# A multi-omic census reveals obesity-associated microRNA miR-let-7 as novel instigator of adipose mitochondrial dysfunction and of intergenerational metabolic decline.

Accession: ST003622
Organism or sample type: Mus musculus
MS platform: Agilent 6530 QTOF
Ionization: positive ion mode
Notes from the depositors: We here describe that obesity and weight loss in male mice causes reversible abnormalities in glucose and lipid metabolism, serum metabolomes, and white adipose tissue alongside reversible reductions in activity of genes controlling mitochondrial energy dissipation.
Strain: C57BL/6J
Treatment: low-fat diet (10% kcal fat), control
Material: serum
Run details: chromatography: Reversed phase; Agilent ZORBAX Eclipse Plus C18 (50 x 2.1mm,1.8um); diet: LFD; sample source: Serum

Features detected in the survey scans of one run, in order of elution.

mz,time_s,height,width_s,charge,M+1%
448.210,119,2.0e3,3,-,-
317.118,119,1.9e3,2,-,-
432.236,119,1.6e3,3,-,-
440.232,119,1.5e3,3,-,-
353.094,119,1.5e3,3,-,-
316.134,119,1.4e3,3,-,-
301.144,119,1.4e3,3,-,-
549.343,119,1.3e3,2,-,-
470.191,119,1.1e3,3,-,-
363.122,119,1.0e3,1,-,-
221.995,119,9.0e2,5,-,-
284.118,119,7.5e2,6,-,-
447.207,119,6.8e2,1,-,-
231.169,119,6.5e2,2,-,-
232.026,119,2.4e3,3,-,-
216.055,119,1.9e3,3,-,-
175.118,119,9.1e2,8,-,-
329.140,119,8.9e2,3,-,-
454.220,119,7.9e2,1,-,-
355.086,119,6.8e2,4,-,-
418.250,119,1.7e3,3,-,-
156.045,119,1.6e3,3,-,-
413.103,119,1.3e3,2,-,-
194.115,119,7.8e2,3,-,-
140.961,119,6.6e2,9,-,-
504.255,120,8.2e2,4,-,-
282.016,120,6.9e2,2,-,-
349.104,120,6.6e2,3,-,-
251.064,120,2.1e3,3,-,-
267.037,121,9.3e2,2,-,-
364.132,121,9.0e2,2,-,-
223.991,121,8.1e2,4,-,-
72.082,121,6.6e2,3,-,-
113.035,121,2.3e3,3,-,-
193.096,121,1.5e3,4,-,-
144.064,121,8.9e2,5,-,-
428.077,122,2.3e3,4,1,20
263.073,122,9.2e2,6,-,-
183.985,122,7.1e2,2,-,-
117.058,122,1.5e3,5,-,-
84.961,122,1.1e3,6,-,-
99.044,122,1.1e3,8,-,-
121.140,122,3.9e3,11,-,-
316.137,122,2.8e3,5,-,-
314.131,122,1.6e3,4,-,-
167.014,122,1.2e3,6,-,-
174.122,123,8.7e2,4,-,-
234.130,123,6.9e2,3,-,-
158.963,123,2.6e3,7,-,-
223.069,123,2.0e3,2,-,-
130.048,123,1.2e3,9,-,-
224.124,123,7.8e2,6,-,-
230.156,123,7.4e2,4,-,-
150.057,123,6.8e2,11,-,-
924.015,124,1.8e3,23,-,-
186.075,124,1.6e3,4,-,-
139.965,124,8.6e2,5,-,-
110.010,125,1.1e3,5,-,-
442.100,125,7.8e2,3,-,-
196.096,125,8.2e2,3,-,-
176.066,125,7.0e2,3,-,-
273.156,125,2.2e3,3,-,-
274.129,125,2.2e3,2,-,-
299.055,125,1.4e3,2,-,-
185.044,125,1.2e3,3,-,-
163.060,125,9.9e2,4,-,-
130.086,125,9.7e2,3,-,-
200.001,126,3.1e3,3,-,-
233.059,126,2.5e3,3,-,-
149.019,126,2.5e3,3,-,-
329.011,126,2.4e3,3,-,-
127.038,126,1.9e3,3,-,-
105.054,126,1.2e3,3,-,-
216.045,126,1.0e3,4,-,-
147.110,126,1.0e3,9,-,-
445.077,126,9.8e2,2,-,-
225.000,126,9.4e2,5,-,-
154.977,126,8.2e2,2,-,-
87.045,126,3.4e3,3,-,-
313.041,126,3.0e3,3,-,-
241.027,126,1.9e3,3,-,-
335.027,126,1.7e3,3,-,-
59.052,126,1.2e3,2,-,-
113.964,126,1.1e3,16,-,-
322.051,127,1.4e3,3,-,-
419.314,127,9.3e2,2,-,-
311.048,127,1.5e3,3,-,-
159.970,127,7.0e2,5,-,-
289.069,127,1.3e3,4,-,-
195.992,128,8.8e2,11,-,-
185.040,128,6.7e2,7,-,-
243.096,128,3.7e3,4,-,-
224.132,128,9.7e2,1,-,-
153.065,128,8.9e2,2,-,-
144.063,128,8.8e2,2,-,-
154.974,128,8.7e2,3,-,-
116.071,128,1.4e3,14,-,-
574.160,128,1.3e3,2,-,-
511.177,129,9.0e2,3,-,-
180.988,129,8.1e2,5,-,-
